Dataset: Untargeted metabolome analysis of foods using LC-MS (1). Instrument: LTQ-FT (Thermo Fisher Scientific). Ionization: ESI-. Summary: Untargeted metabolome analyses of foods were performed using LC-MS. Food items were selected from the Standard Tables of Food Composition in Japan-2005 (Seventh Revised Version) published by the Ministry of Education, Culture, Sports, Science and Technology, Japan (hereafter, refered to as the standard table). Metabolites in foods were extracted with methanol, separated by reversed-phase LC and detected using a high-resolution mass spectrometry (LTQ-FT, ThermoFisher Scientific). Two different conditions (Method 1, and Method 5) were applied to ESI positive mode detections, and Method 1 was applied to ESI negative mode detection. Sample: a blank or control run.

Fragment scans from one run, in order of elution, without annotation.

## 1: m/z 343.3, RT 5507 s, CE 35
(151.2 2.27)
(249.1 2.43)
(298.4 3.85)
(299.2 5.81)
(325.3 100.00)
(326.2 3.31)
(327.3 9.85)

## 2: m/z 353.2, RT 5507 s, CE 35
(183.1 2.34)
(223.1 2.16)
(255.5 2.22)
(259.3 19.34)
(291.3 3.20)
(295.1 2.02)
(307.3 7.02)
(309.2 5.00)
(311.3 2.06)
(317.2 2.47)
(335.2 100.00)
(336.2 2.81)
(337.3 26.44)

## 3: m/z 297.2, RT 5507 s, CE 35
(170.1 3.25)
(183.0 80.32)
(184.1 19.09)
(197.1 6.65)
(223.2 5.14)
(225.2 9.95)
(233.4 5.14)
(235.2 4.31)
(237.4 8.35)
(240.2 3.66)
(251.3 5.77)
(253.3 100.00)
(254.4 5.75)
(255.2 7.75)
(261.7 17.18)
(269.2 9.06)
(279.3 84.42)
(297.2 8.67)

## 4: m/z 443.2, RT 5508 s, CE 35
(168.9 12.73)
(251.1 10.06)
(323.4 8.63)
(324.1 11.10)
(347.3 14.92)
(351.7 13.15)
(353.4 18.88)
(357.3 11.71)
(365.4 15.05)
(383.6 10.85)
(387.4 100.00)
(388.5 29.49)
(389.4 32.47)
(397.3 24.01)
(399.1 24.05)
(407.4 21.52)
(424.6 8.98)
(425.5 63.67)

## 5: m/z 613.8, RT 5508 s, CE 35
(339.7 19.68)
(367.0 27.61)
(390.2 34.79)
(470.1 33.25)
(473.6 29.74)
(511.3 20.58)
(513.4 20.72)
(532.7 21.24)
(533.4 20.52)
(543.7 18.20)
(555.0 39.60)
(567.4 65.19)
(568.4 17.76)
(569.3 47.56)
(576.3 71.83)
(585.3 26.39)
(586.0 27.00)
(595.2 100.00)

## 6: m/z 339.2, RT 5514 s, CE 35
(127.0 4.53)
(170.0 3.80)
(183.0 53.47)
(184.1 11.19)
(197.2 4.60)
(225.1 6.25)
(239.7 4.30)
(253.3 3.31)
(271.1 13.73)
(275.2 3.83)
(277.4 2.86)
(294.7 4.53)
(295.4 10.88)
(311.3 6.73)
(321.3 100.00)
(321.9 6.67)
(323.4 32.10)
(339.3 9.35)

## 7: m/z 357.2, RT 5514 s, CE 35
(315.1 3.00)
(341.3 100.00)
(343.2 5.11)

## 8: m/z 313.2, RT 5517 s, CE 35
(114.9 4.08)
(184.1 7.16)
(185.0 12.26)
(197.2 3.85)
(213.1 7.28)
(239.2 3.66)
(241.6 6.28)
(249.4 3.22)
(250.3 4.58)
(251.3 43.90)
(253.3 85.64)
(255.3 4.43)
(267.3 18.63)
(269.3 38.57)
(271.9 3.20)
(285.5 8.67)
(295.2 100.00)
(297.2 14.28)

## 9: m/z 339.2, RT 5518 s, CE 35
(129.1 4.04)
(170.2 4.56)
(183.0 69.73)
(184.1 8.75)
(197.1 9.86)
(198.0 9.84)
(212.0 2.96)
(225.3 3.50)
(271.4 11.26)
(277.3 3.06)
(281.2 2.84)
(293.2 5.70)
(295.2 7.34)
(311.3 4.50)
(321.2 100.00)
(322.1 7.35)
(323.3 27.44)
(339.4 6.26)

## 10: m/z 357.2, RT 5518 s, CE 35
(244.2 2.02)
(315.2 3.74)
(341.3 100.00)
(343.3 12.48)

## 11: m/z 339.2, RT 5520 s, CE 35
(170.0 9.92)
(173.2 2.46)
(183.0 76.03)
(183.9 15.19)
(196.9 7.29)
(226.1 4.91)
(239.9 2.58)
(271.3 12.54)
(275.3 11.51)
(277.3 4.39)
(283.1 2.51)
(295.4 14.26)
(296.2 4.03)
(311.4 2.83)
(321.2 100.00)
(322.1 10.45)
(323.3 41.50)
(339.4 9.77)

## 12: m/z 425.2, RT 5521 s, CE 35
(199.2 10.74)
(236.3 16.11)
(311.3 9.55)
(327.5 10.69)
(333.5 14.94)
(337.3 12.27)
(341.6 9.09)
(352.1 9.15)
(353.1 21.75)
(362.4 14.72)
(363.2 30.76)
(380.4 27.78)
(381.6 28.61)
(383.1 14.38)
(389.3 23.03)
(407.0 100.00)
(407.8 13.32)
(408.7 23.49)

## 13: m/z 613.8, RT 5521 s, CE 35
(250.2 48.93)
(255.1 64.55)
(325.0 36.57)
(401.2 42.41)
(470.4 49.17)
(512.3 43.77)
(521.4 54.30)
(525.4 60.50)
(541.5 34.35)
(546.1 29.91)
(552.5 49.02)
(553.6 52.05)
(557.4 48.46)
(569.6 61.57)
(575.4 28.12)
(578.3 32.30)
(595.2 100.00)
(596.0 37.72)

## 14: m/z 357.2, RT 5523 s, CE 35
(171.2 3.35)
(173.0 3.06)
(229.1 2.77)
(243.1 2.70)
(255.3 2.82)
(257.2 3.71)
(271.1 6.48)
(283.3 4.39)
(285.3 8.33)
(297.4 5.62)
(299.3 2.89)
(301.3 3.73)
(311.3 3.45)
(313.1 11.24)
(315.4 5.79)
(323.4 7.04)
(339.3 100.00)
(341.3 26.44)

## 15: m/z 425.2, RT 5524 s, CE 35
(203.2 12.54)
(257.0 14.95)
(279.1 17.48)
(283.1 13.02)
(310.1 24.27)
(311.0 24.07)
(335.5 14.47)
(339.4 11.50)
(351.4 12.24)
(353.3 13.65)
(357.6 32.45)
(363.4 58.25)
(379.5 36.74)
(381.4 94.68)
(397.3 33.01)
(406.3 16.02)
(407.4 100.00)
(408.3 61.77)

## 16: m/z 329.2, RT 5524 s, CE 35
(94.9 2.66)
(166.0 2.86)
(211.1 2.11)
(235.2 5.74)
(249.3 15.64)
(267.3 6.84)
(269.1 4.57)
(271.1 4.29)
(283.1 5.68)
(285.4 6.05)
(292.1 2.27)
(293.3 10.25)
(295.7 3.69)
(311.4 100.00)
(313.2 5.76)
(329.5 2.44)

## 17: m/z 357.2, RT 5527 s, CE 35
(171.1 2.65)
(201.1 2.59)
(213.2 3.10)
(229.1 4.90)
(243.3 2.72)
(255.3 3.38)
(263.4 2.98)
(271.3 6.49)
(285.2 6.03)
(297.3 7.39)
(299.3 7.07)
(311.3 4.08)
(313.2 3.61)
(315.3 3.38)
(321.4 2.54)
(323.3 6.72)
(339.3 100.00)
(341.3 27.08)

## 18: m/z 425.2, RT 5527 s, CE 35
(145.1 7.68)
(195.0 6.80)
(337.4 7.84)
(341.1 6.45)
(351.3 6.74)
(353.1 9.63)
(363.3 7.98)
(365.3 5.10)
(371.0 5.64)
(379.9 10.30)
(381.3 23.21)
(382.5 6.61)
(384.0 5.76)
(389.7 7.29)
(407.3 100.00)
(408.2 21.30)
(409.3 7.70)
(415.8 5.61)

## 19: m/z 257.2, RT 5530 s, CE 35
(74.6 2.96)
(93.0 2.98)
(96.9 2.69)
(113.0 4.80)
(123.0 6.63)
(171.0 3.91)
(195.1 12.84)
(197.1 4.79)
(211.2 31.35)
(212.2 4.20)
(213.2 39.75)
(221.3 14.33)
(225.3 2.69)
(227.1 5.99)
(229.3 8.85)
(239.1 100.00)
(240.0 6.15)
(241.2 12.40)

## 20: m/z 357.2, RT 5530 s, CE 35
(187.1 3.02)
(201.0 4.63)
(215.1 3.96)
(229.2 2.08)
(243.3 2.66)
(263.1 2.42)
(269.4 3.06)
(271.3 5.36)
(285.4 3.89)
(295.3 3.05)
(297.3 3.49)
(299.3 7.80)
(311.4 2.16)
(312.9 2.20)
(315.3 5.87)
(323.4 5.50)
(339.3 100.00)
(341.3 21.78)

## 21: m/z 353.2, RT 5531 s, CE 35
(241.1 3.11)
(259.3 15.19)
(281.1 4.38)
(293.2 2.59)
(309.3 2.38)
(311.2 2.19)
(317.3 3.28)
(335.3 100.00)
(337.2 17.96)

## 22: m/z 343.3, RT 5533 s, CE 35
(285.2 2.03)
(286.3 2.60)
(299.2 5.93)
(307.2 2.24)
(311.5 8.17)
(325.2 100.00)
(326.2 3.45)
(327.3 5.44)
(343.6 2.66)

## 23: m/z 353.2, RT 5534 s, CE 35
(183.2 2.15)
(257.3 2.59)
(259.2 12.13)
(269.1 2.28)
(277.4 3.92)
(285.3 4.63)
(309.3 5.64)
(317.3 2.28)
(335.3 100.00)
(336.2 6.57)
(337.3 23.21)

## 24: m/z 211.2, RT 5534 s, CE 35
(69.2 3.49)
(71.0 7.27)
(79.9 2.93)
(96.8 6.02)
(116.9 2.07)
(152.8 11.47)
(153.4 4.53)
(154.9 3.71)
(167.1 20.98)
(169.4 14.40)
(183.1 100.00)
(193.1 70.26)
(195.2 96.09)

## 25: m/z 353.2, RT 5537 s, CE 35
(183.0 2.40)
(199.5 2.57)
(259.3 14.98)
(291.3 2.33)
(309.3 7.08)
(317.5 2.16)
(325.4 4.12)
(335.3 100.00)
(336.0 5.91)
(337.4 15.88)

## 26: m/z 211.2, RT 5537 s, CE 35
(75.0 2.30)
(85.0 6.70)
(93.0 5.89)
(148.9 7.13)
(150.7 7.41)
(167.1 7.61)
(168.1 6.88)
(169.1 3.67)
(171.0 2.21)
(183.2 89.84)
(193.0 59.23)
(195.1 100.00)

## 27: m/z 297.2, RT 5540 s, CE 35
(170.0 5.35)
(183.0 51.61)
(184.0 10.17)
(197.1 10.71)
(209.3 2.16)
(225.2 8.45)
(226.0 2.01)
(237.2 3.26)
(238.9 4.66)
(251.4 2.60)
(253.3 100.00)
(260.4 2.31)
(262.0 9.58)
(268.7 2.32)
(279.3 43.07)
(281.0 8.11)
(297.1 10.26)

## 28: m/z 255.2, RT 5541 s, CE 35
(153.1 2.42)
(183.3 2.15)
(209.1 3.17)
(211.3 100.00)
(212.0 2.28)
(237.2 40.60)
(238.0 2.60)
(239.0 4.95)

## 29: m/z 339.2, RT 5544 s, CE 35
(183.0 69.58)
(184.1 13.29)
(197.0 6.14)
(198.1 2.56)
(225.1 3.30)
(239.1 2.24)
(271.3 11.57)
(275.2 3.01)
(283.1 3.08)
(295.1 14.18)
(296.1 3.72)
(311.1 5.17)
(321.3 100.00)
(323.2 37.23)

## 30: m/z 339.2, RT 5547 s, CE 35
(170.0 3.31)
(183.0 65.97)
(184.0 13.68)
(197.1 7.23)
(225.2 4.84)
(245.3 3.41)
(261.3 3.07)
(271.2 15.83)
(277.4 6.19)
(295.1 14.05)
(297.1 6.15)
(303.2 5.81)
(305.2 2.86)
(310.6 3.09)
(311.3 7.41)
(321.2 100.00)
(323.3 30.40)
(339.4 6.76)
